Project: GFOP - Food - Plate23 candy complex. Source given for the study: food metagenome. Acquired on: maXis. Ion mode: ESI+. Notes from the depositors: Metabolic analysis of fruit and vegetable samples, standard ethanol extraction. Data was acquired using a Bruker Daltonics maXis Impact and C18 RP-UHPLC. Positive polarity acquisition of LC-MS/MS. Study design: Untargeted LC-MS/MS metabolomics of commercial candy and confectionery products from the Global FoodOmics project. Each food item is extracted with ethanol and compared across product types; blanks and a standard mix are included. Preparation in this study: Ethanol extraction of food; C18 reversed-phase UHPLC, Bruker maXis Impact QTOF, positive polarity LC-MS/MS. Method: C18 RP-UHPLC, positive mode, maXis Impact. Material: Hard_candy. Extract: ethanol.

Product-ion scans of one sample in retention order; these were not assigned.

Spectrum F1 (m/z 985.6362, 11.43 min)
         m/z    intensity
-------------------------
     133.084            3
     283.263            2
     309.278           34
     310.284           11
     906.593            4
     907.081            3
     920.108            2
     983.160            2
     983.668            2
     985.637          100

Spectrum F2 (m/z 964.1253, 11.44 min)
         m/z    intensity
-------------------------
     133.085            2
     309.279           31
     310.282            6
     885.078            3
     941.615            3
     960.134           15
     960.647           19
     961.142            6
     961.654            5
     964.124          100

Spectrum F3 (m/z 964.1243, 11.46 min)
         m/z    intensity
-------------------------
     265.254            2
     309.279           31
     310.281            6
     885.076            3
     929.109            2
     960.139            9
     960.644           10
     961.146            6
     961.643            4
     964.127          100

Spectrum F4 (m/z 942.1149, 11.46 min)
         m/z    intensity
-------------------------
     309.278           29
     310.278            5
     365.106            2
     862.560            2
     876.072            1
     907.101            2
     919.591            2
     939.675            2
     940.610            2
     942.111          100

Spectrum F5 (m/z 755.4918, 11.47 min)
         m/z    intensity
-------------------------
     307.263            6
     309.278           20
     310.283            4
     752.806            5
     753.128            7
     753.480            4
     755.493          100

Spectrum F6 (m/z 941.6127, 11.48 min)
         m/z    intensity
-------------------------
     133.085            3
     247.244            2
     309.278           32
     310.281            9
     311.287            2
     525.291            2
     862.553            2
     907.096            2
     939.686            3
     941.612          100

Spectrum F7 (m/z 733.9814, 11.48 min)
         m/z    intensity
-------------------------
     307.261            5
     308.266            3
     309.278           19
     310.275            5
     365.096            3
     731.512            3
     733.982          100

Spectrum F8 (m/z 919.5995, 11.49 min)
         m/z    intensity
-------------------------
      89.057            2
     133.085            3
     309.279           30
     310.282            8
     840.550            2
     875.570            2
     884.586            2
     885.086            2
     917.625            2
     919.597          100

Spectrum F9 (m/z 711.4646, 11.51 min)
         m/z    intensity
-------------------------
     307.264            3
     309.277            9
     310.285            5
     639.486            3
     640.501           34
     641.507            9
     669.405            4
     670.412            3
     708.433            4
     711.465          100

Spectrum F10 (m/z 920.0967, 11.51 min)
         m/z    intensity
-------------------------
     133.089            2
     309.279           24
     310.281            7
     311.284            2
     639.491            2
     884.576            3
     897.579            2
     898.096            2
     917.250            1
     920.101          100

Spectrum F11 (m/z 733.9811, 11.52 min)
         m/z    intensity
-------------------------
     307.259            8
     309.279           19
     731.495            5
     733.983          100

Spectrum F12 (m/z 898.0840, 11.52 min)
         m/z    intensity
-------------------------
     309.277           22
     310.284            7
     311.286            2
     863.082            2
     876.062            2
     895.113            2
     895.612            2
     898.087          100
